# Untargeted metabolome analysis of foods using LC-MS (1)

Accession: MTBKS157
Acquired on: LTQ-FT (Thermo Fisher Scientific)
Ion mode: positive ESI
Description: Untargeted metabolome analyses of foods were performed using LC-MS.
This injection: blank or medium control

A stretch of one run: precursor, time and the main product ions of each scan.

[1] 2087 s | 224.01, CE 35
[70.45,2], [182.97,100], [205.98,4], [207.20,55]

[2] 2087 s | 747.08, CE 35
[614.42,100], [738.15,87]

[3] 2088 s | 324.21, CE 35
[212.17,4], [268.13,100]

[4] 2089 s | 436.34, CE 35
[279.21,3], [285.25,2], [296.11,5], [391.20,100]

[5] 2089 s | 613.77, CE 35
[399.27,38], [415.51,35], [437.08,45], [477.97,12], [496.54,13]
[498.98,9], [515.13,36], [524.77,28], [567.07,54], [595.83,52]
[596.80,100], [614.15,23]

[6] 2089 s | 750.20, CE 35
[730.25,100]

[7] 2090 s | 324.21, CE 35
[212.24,1], [268.22,100]

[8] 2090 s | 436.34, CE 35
[391.14,100]

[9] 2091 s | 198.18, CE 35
[80.75,57], [82.90,37], [86.11,20], [88.07,24], [96.93,53]
[100.10,14], [106.80,100], [114.13,15], [120.83,55], [124.98,37]
[128.09,32], [156.08,20], [156.80,71], [178.89,20]

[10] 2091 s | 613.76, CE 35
[343.06,55], [558.88,100]

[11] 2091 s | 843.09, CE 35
[457.27,100]

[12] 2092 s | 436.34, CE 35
[141.54,2], [327.90,5], [391.08,100], [419.17,7]

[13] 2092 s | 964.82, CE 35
[678.66,100]

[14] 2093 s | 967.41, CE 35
[908.35,100]

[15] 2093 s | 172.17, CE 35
[126.05,5], [129.82,10], [130.84,100], [153.87,38], [154.63,14]

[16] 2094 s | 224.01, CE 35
[142.23,11], [177.00,12], [182.85,100], [195.91,16], [201.04,8]
[207.31,82]

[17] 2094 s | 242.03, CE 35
[181.89,16], [197.44,8], [200.79,100], [206.29,8], [210.42,5]
[223.64,18]

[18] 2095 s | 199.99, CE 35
[139.18,11], [141.17,6], [158.11,16], [159.02,100]

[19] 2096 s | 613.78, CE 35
[589.24,100], [613.58,18]

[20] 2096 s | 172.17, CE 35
[112.04,4], [112.93,17], [127.84,10], [129.97,32], [130.90,100]
[143.99,10], [151.32,51], [154.09,41], [154.93,6]

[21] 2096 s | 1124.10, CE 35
[346.89,86], [891.15,100]

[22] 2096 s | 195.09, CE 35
[89.13,11], [121.03,6], [133.12,30], [138.05,100], [140.63,5]
[153.92,24], [177.17,4], [178.03,3]

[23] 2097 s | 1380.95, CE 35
[516.29,48], [1252.53,39], [1279.91,100]

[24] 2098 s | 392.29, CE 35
[148.99,63], [150.14,42], [166.99,100], [167.79,22], [260.09,41]
[279.08,29], [280.27,67], [289.10,13], [311.26,31], [329.12,18]
[347.35,43], [362.56,33], [375.21,16]

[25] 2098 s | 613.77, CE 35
[242.81,100], [389.40,96], [534.44,71], [566.82,91], [572.82,61]

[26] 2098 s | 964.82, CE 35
[709.95,100]

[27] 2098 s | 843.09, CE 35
[834.20,100]

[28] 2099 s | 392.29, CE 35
[114.01,37], [135.25,27], [148.95,100], [149.85,14], [222.03,47]
[261.81,44], [279.88,30], [346.24,61]

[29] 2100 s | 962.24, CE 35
[598.17,100], [915.31,12], [944.07,85], [962.55,14]

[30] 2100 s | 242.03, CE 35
[56.58,26], [194.47,7], [200.96,100], [209.84,25], [214.07,33]

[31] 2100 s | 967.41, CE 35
[776.15,100], [925.76,26]

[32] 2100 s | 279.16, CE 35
[123.05,14], [146.94,52], [166.74,69], [201.38,35], [204.93,100]
[235.06,74], [237.26,34], [261.18,57]

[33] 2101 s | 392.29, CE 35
[148.98,82], [149.88,44], [166.97,57], [168.01,35], [260.53,100]
[279.32,67], [279.92,14], [328.67,82]

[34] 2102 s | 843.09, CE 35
[306.43,34], [548.85,15], [736.30,100]

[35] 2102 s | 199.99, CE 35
[99.83,3], [121.93,2], [122.76,2], [151.98,5], [158.88,100]

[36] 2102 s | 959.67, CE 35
[265.89,83], [904.53,95], [913.68,67], [918.44,61], [923.12,100]
[954.39,46]

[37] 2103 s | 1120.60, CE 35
[878.41,22], [990.32,38], [1039.48,100], [1063.73,12]

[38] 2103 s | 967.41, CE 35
[596.02,100]

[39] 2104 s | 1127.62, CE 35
[1011.87,100], [1082.10,94]

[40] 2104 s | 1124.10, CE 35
[666.95,100]

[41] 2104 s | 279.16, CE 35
[148.98,34], [151.88,2], [166.93,30], [177.33,3], [193.41,2]
[204.77,100], [219.22,1], [237.71,6], [241.20,2], [243.17,3]
[251.09,3], [256.10,2], [261.18,22], [270.26,3]

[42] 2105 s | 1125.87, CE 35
[409.88,85], [431.42,95], [583.41,26], [618.09,36], [637.39,100]
[1091.09,94], [1094.30,78]

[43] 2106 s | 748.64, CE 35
[221.15,95], [443.18,84], [632.04,100], [704.87,48], [720.62,95]

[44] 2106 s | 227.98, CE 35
[120.88,1], [123.15,5], [127.15,4], [130.18,2], [183.81,1]
[185.36,2], [186.93,100], [192.15,4], [195.86,6], [207.11,7]
[209.94,8], [211.30,7]

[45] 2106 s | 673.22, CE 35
[576.23,46], [637.04,100], [654.73,63]

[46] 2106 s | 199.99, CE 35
[83.29,15], [97.95,10], [158.84,100], [182.31,30], [183.36,32]

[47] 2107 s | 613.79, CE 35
[567.91,100], [569.15,38], [582.80,62], [603.79,13]

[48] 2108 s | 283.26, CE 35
[92.77,9], [108.93,13], [121.07,12], [123.27,14], [133.00,31]
[149.29,15], [155.40,14], [169.33,11], [177.09,26], [181.08,16]
[195.08,8], [213.46,16], [247.33,79], [265.11,100]

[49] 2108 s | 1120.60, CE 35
[524.37,32], [1066.87,100]

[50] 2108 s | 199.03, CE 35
[66.91,10], [68.79,15], [80.99,11], [83.08,34], [97.00,47]
[110.95,19], [123.08,11], [135.07,15], [137.09,9], [138.14,15]
[142.11,10], [157.93,100], [163.13,14], [181.04,72]

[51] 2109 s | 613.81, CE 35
[455.17,20], [468.71,15], [567.70,78], [595.28,100]

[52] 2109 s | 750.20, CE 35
[623.91,80], [659.90,100]

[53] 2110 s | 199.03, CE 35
[80.96,14], [83.12,33], [83.98,9], [93.10,19], [97.01,41]
[100.04,19], [106.68,12], [110.97,38], [128.00,16], [143.98,13]
[153.05,21], [157.92,100], [163.19,15], [181.07,72]

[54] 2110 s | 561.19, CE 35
[304.33,24], [467.27,26], [471.11,90], [473.21,63], [519.94,100]
[525.21,60], [530.55,40], [536.98,83], [540.78,85], [543.38,21]

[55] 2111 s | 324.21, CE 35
[212.06,5], [268.22,100]

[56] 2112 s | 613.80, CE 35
[418.45,100], [613.92,64]

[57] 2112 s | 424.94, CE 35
[142.97,13], [283.18,50], [381.07,22], [406.36,55], [407.38,100]

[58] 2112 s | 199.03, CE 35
[68.89,28], [70.94,9], [83.03,16], [85.20,25], [92.89,10]
[95.03,26], [97.07,11], [122.15,17], [129.02,10], [135.10,16]
[152.70,26], [158.01,100], [181.15,68], [198.96,26]

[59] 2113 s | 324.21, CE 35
[211.95,2], [268.16,100]

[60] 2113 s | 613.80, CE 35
[395.18,73], [510.13,67], [527.79,100], [595.86,60]

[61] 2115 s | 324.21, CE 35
[212.10,2], [268.15,100]

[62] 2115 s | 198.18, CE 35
[67.04,28], [71.04,25], [78.85,23], [82.93,36], [92.95,18]
[97.01,100], [107.09,26], [114.06,21], [121.10,30], [125.04,26]
[128.04,24], [139.21,23], [156.98,39], [180.26,28]

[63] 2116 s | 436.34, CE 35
[198.80,3], [279.18,2], [350.11,6], [363.56,2], [391.13,100]
[395.13,4], [418.94,2]

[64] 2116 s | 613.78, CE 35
[349.68,21], [473.15,31], [496.53,31], [515.10,29], [526.24,47]
[567.12,82], [568.05,25], [569.11,14], [582.81,20], [585.54,57]
[589.02,95], [595.75,69], [613.53,100]

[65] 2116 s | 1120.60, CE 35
[802.91,53], [894.43,44], [944.33,100], [990.47,48], [1097.60,36]

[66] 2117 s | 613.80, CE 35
[445.97,40], [499.40,71], [515.19,43], [534.11,62], [567.31,31]
[567.99,100], [582.63,52]

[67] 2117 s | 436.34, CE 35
[159.16,10], [235.07,4], [279.07,4], [391.18,100], [392.80,14]
[394.72,12]

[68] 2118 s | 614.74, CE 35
[615.08,100]

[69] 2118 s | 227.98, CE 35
[68.92,3], [83.00,5], [108.91,1], [129.04,2], [152.98,1]
[183.90,2], [185.00,2], [186.92,100], [198.21,8], [206.99,7]
[210.05,6], [211.15,5], [228.28,4]

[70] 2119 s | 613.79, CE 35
[194.58,20], [554.28,100]

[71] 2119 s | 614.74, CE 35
[282.47,40], [450.03,34], [559.92,63], [596.19,57], [597.03,59]
[605.37,100], [606.91,54]

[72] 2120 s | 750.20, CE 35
[465.35,17], [512.97,30], [577.61,35], [589.77,30], [632.17,25]
[708.74,66], [714.99,100], [731.84,99]

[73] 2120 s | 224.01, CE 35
[110.74,3], [134.08,2], [155.87,2], [167.97,3], [174.61,2]
[177.83,4], [179.93,7], [182.86,100], [193.43,2], [196.19,8]
[200.90,9], [206.56,7], [207.17,83], [207.95,2]

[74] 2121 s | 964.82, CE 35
[947.99,22], [954.40,100]

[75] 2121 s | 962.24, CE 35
[662.74,29], [710.78,28], [900.71,65], [937.96,100]

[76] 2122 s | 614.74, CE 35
[333.28,48], [444.93,29], [457.08,62], [484.87,46], [505.87,92]
[525.14,38], [528.48,31], [570.36,27], [579.92,49], [583.71,90]
[585.93,39], [596.33,100], [597.02,62], [614.39,46]

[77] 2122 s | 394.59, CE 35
[375.95,100]

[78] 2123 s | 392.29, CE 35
[149.02,100], [150.01,71], [167.05,94], [260.78,21], [261.48,26]
[278.98,22], [279.97,83], [311.25,18], [337.61,9], [347.12,6]
[351.69,12], [357.27,5], [374.15,16], [374.94,25]

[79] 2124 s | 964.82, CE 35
[508.22,27], [707.94,100], [940.30,25]

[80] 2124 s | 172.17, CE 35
[72.78,3], [90.27,1], [113.12,9], [120.82,4], [126.01,1]
[130.83,100], [135.79,1], [139.82,4], [145.23,3], [148.42,1]
[149.17,1], [154.04,15], [155.03,12]

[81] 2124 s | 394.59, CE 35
[152.01,12], [169.25,10], [173.19,8], [187.27,29], [291.30,27]
[311.21,19], [348.45,23], [349.26,34], [352.91,12], [373.96,19]
[376.22,47], [377.39,100], [382.00,38]

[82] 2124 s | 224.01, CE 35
[106.69,2], [165.05,3], [168.23,2], [174.87,2], [178.01,5]
[181.83,4], [182.94,100], [184.54,2], [195.92,2], [201.17,5]
[203.94,4], [207.05,49], [208.00,2], [214.32,2]

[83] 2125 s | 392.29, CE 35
[129.25,4], [149.00,85], [150.04,56], [166.89,18], [168.08,10]
[261.30,19], [261.91,4], [279.11,60], [279.98,100], [346.86,4]
[363.87,18], [371.10,16], [374.34,27], [383.93,4]

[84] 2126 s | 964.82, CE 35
[590.92,73], [791.33,100]

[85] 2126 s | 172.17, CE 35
[94.12,5], [113.09,9], [130.94,100], [136.02,16], [143.81,21]
[154.00,5]

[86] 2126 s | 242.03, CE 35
[169.67,5], [173.97,5], [176.48,5], [200.91,100], [218.94,2]
[224.04,4]

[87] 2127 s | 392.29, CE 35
[148.97,100], [217.10,16], [260.38,18], [261.10,13], [262.03,8]
[279.04,17], [279.93,23]

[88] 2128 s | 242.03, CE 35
[199.17,4], [200.96,100], [221.31,18], [224.09,6], [233.03,7]
[241.90,4]

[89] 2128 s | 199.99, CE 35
[73.87,2], [82.98,4], [97.40,2], [98.11,2], [101.16,3]
[108.08,1], [109.26,2], [114.12,1], [141.07,3], [158.94,100]
[172.09,2], [176.80,5], [182.23,9]

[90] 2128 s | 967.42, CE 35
[370.20,100]

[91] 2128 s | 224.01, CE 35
[136.40,8], [153.01,2], [177.98,1], [179.83,2], [182.12,13]
[182.89,100], [200.90,9], [206.06,2], [207.08,54]
